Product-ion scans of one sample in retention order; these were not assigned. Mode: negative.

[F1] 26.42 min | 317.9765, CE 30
m/z;rel_int
56.935;29
59.014;100
99.045;59
113.061;42
134.024;33
229.045;29
235.976;41

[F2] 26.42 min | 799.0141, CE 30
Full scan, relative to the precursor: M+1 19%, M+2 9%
m/z;rel_int
98.925;19
100.934;27
141.017;53
265.009;22
306.996;100
347.012;24
389.002;24
495.725;23

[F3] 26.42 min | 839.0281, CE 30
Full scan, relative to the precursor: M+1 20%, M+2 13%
m/z;rel_int
136.853;28
141.017;45
266.982;46
306.998;97
348.986;35
351.268;30
430.987;100
512.993;41

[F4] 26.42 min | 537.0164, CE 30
m/z;rel_int
59.127;45
61.988;65
62.523;56
118.187;56
137.720;45
141.017;100
151.131;54
192.502;64

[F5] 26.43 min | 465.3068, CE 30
m/z;rel_int
59.014;85
61.988;100
74.986;59
160.850;61
323.084;58

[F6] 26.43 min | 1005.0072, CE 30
m/z;rel_int
108.820;100
144.531;79
156.758;87
221.994;96
361.542;78
709.145;93

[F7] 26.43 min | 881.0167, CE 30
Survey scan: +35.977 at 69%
m/z;rel_int
259.092;100
313.694;71
324.276;79
347.730;70

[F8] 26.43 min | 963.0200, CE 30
m/z;rel_int
109.101;73
141.019;100
170.978;66
482.928;79

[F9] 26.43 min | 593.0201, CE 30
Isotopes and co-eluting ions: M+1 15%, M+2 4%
m/z;rel_int
141.017;100
309.152;57
472.718;50
473.272;56

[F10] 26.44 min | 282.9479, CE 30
m/z;rel_int
59.014;10
174.142;4
178.169;4
200.945;100

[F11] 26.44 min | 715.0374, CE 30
m/z;rel_int
82.921;28
102.991;26
141.018;100
145.047;29
230.930;30
263.033;24
430.364;23
436.663;28

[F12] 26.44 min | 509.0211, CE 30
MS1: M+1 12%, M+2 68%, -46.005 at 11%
m/z;rel_int
61.988;19
141.017;100
252.049;16
390.015;13

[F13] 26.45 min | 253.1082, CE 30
m/z;rel_int
51.380;47
52.774;49
75.264;56
90.526;46
104.349;47
170.290;46
209.155;100

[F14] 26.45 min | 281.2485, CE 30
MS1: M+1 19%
m/z;rel_int
116.973;1
198.932;1
281.249;100

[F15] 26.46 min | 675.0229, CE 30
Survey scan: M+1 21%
m/z;rel_int
141.017;100
158.976;47
161.799;35
183.006;59
199.773;49
265.008;78
347.012;42

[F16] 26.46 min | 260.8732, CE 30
m/z;rel_int
59.014;60
162.811;17
163.181;16
244.868;18
260.873;100

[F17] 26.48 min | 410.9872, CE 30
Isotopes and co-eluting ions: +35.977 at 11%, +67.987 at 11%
m/z;rel_int
61.988;27
141.017;55
170.135;21
246.982;100

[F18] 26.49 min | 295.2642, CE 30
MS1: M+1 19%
m/z;rel_int
98.243;17
112.679;18
160.648;22
170.373;17
189.706;20
295.265;100

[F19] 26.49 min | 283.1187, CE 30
m/z;rel_int
59.014;9
118.969;4
200.945;100
201.024;5

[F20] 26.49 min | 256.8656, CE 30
m/z;rel_int
102.062;53
240.868;79
256.866;100

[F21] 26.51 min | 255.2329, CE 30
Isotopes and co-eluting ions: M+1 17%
m/z;rel_int
87.009;1
154.947;1
172.958;2
173.046;1
238.870;1
239.868;1
255.233;100

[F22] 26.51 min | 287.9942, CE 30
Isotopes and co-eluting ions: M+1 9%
m/z;rel_int
59.014;100
86.999;13
143.072;13
227.974;15

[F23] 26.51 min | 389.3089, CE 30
m/z;rel_int
59.014;100
115.138;14
143.991;15
147.034;11

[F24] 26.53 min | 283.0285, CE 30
m/z;rel_int
59.014;32
200.945;100
201.025;72
263.068;7

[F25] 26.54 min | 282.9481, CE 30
m/z;rel_int
57.034;2
59.013;20
83.050;4
99.045;4
118.941;3
119.034;3
200.945;100
201.025;73
201.076;3

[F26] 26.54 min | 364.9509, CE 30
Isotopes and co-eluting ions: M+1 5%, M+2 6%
m/z;rel_int
61.988;11
162.135;8
166.136;8
168.053;8
200.945;100
201.025;54
235.134;9
282.952;19

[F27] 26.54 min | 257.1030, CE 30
m/z;rel_int
240.869;100

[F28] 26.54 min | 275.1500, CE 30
m/z;rel_int
59.014;78
143.071;71
175.893;42
230.228;48
242.874;80
275.152;100

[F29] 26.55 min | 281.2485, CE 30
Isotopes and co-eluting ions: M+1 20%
m/z;rel_int
116.973;1
281.249;100

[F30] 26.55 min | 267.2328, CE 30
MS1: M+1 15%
m/z;rel_int
66.858;8
130.130;7
190.447;8
206.367;7
234.872;14
246.472;7
267.232;100

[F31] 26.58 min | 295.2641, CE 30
m/z;rel_int
54.325;18
57.083;16
75.134;19
98.491;16
101.430;15
177.324;20
271.436;19
295.264;100

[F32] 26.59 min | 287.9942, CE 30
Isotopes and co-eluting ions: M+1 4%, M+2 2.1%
m/z;rel_int
59.014;100
203.975;17
227.974;17
228.982;7

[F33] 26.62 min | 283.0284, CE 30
m/z;rel_int
59.014;33
76.936;14
99.045;13
150.108;12
200.945;95
201.025;100
221.227;12
257.915;12

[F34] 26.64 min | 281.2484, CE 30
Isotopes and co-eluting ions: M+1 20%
m/z;rel_int
116.973;1
281.248;100

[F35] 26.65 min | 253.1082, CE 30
m/z;rel_int
57.034;57
120.934;60
160.113;59
209.154;100

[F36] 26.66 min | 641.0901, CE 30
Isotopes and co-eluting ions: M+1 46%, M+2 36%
m/z;rel_int
70.670;58
100.933;100
280.886;57

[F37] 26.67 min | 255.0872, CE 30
m/z;rel_int
85.941;100

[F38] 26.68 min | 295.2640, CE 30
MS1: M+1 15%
m/z;rel_int
50.256;14
62.113;15
77.247;14
80.006;14
107.546;13
157.451;14
166.739;13
295.265;100

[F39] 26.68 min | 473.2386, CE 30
m/z;rel_int
52.954;44
59.014;100
61.988;71
176.000;49

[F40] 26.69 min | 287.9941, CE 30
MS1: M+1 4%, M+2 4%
m/z;rel_int
59.014;100
203.974;8
227.973;16

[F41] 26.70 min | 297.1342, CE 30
m/z;rel_int
60.859;87
61.509;76
81.733;92
107.633;80
186.516;98
211.017;100

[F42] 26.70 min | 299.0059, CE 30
m/z;rel_int
54.015;13
59.014;30
217.003;100

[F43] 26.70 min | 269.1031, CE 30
m/z;rel_int
84.034;100

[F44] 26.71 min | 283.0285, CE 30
m/z;rel_int
59.014;29
73.902;11
200.946;56
201.025;100
203.005;14
210.874;13

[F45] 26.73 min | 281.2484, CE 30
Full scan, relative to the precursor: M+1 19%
m/z;rel_int
116.973;1
199.098;1
281.249;100

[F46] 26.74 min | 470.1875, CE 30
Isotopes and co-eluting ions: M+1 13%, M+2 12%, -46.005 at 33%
m/z;rel_int
61.988;100
64.323;29
331.515;26

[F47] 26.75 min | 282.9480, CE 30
m/z;rel_int
59.014;23
92.103;12
99.045;15
107.023;13
153.001;11
200.946;42
201.025;100

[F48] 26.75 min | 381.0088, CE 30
m/z;rel_int
61.988;19
84.010;15
217.003;100
279.782;18

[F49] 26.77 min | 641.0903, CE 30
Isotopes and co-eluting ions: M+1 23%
m/z;rel_int
94.997;98
100.934;100
151.842;73
158.975;96
165.153;78
173.027;79
177.185;80
343.658;79

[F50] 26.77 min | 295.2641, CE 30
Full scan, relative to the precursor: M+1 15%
m/z;rel_int
132.084;16
167.874;15
230.169;15
295.265;100

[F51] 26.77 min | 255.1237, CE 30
m/z;rel_int
87.008;83
255.124;100

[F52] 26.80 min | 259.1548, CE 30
m/z;rel_int
59.014;100
87.009;99
259.153;59

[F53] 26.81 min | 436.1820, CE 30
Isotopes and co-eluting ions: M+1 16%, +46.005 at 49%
m/z;rel_int
61.988;100
106.183;27
175.482;26
211.087;22
313.386;27
429.627;30

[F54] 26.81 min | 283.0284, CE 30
m/z;rel_int
59.014;33
160.198;16
176.149;16
200.945;46
201.025;100
239.165;19
279.894;18

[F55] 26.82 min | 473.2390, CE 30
m/z;rel_int
59.014;100
97.848;39
213.617;44
354.875;40

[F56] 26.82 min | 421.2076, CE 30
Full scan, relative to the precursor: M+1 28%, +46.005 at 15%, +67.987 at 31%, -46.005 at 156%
m/z;rel_int
58.482;76
61.988;100
118.972;78
151.365;84
308.144;90

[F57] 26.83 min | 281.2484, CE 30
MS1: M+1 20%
m/z;rel_int
116.972;1
281.248;100

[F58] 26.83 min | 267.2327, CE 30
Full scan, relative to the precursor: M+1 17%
m/z;rel_int
265.555;7
267.233;100

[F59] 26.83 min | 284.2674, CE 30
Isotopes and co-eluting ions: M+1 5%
m/z;rel_int
59.014;10
60.102;8
73.770;8
138.687;8
153.471;9
267.973;9
284.267;100

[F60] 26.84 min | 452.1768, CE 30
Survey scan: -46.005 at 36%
m/z;rel_int
55.941;20
61.988;100
151.010;20
179.828;21
231.812;19

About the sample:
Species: Caenorhabditis elegans
Instrument: Thermo Orbitrap ID-X Tribrid
Study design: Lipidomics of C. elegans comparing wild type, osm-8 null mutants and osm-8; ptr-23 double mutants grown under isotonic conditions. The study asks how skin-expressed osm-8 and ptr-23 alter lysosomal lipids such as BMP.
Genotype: osm-8(dr170) mutant
Method: negative mode lipidomics, C18
Medium: NGM plates with OP50, 51 mM NaCl
Material: whole worms (day 1 adults)
Time: day 1 adult
Dataset: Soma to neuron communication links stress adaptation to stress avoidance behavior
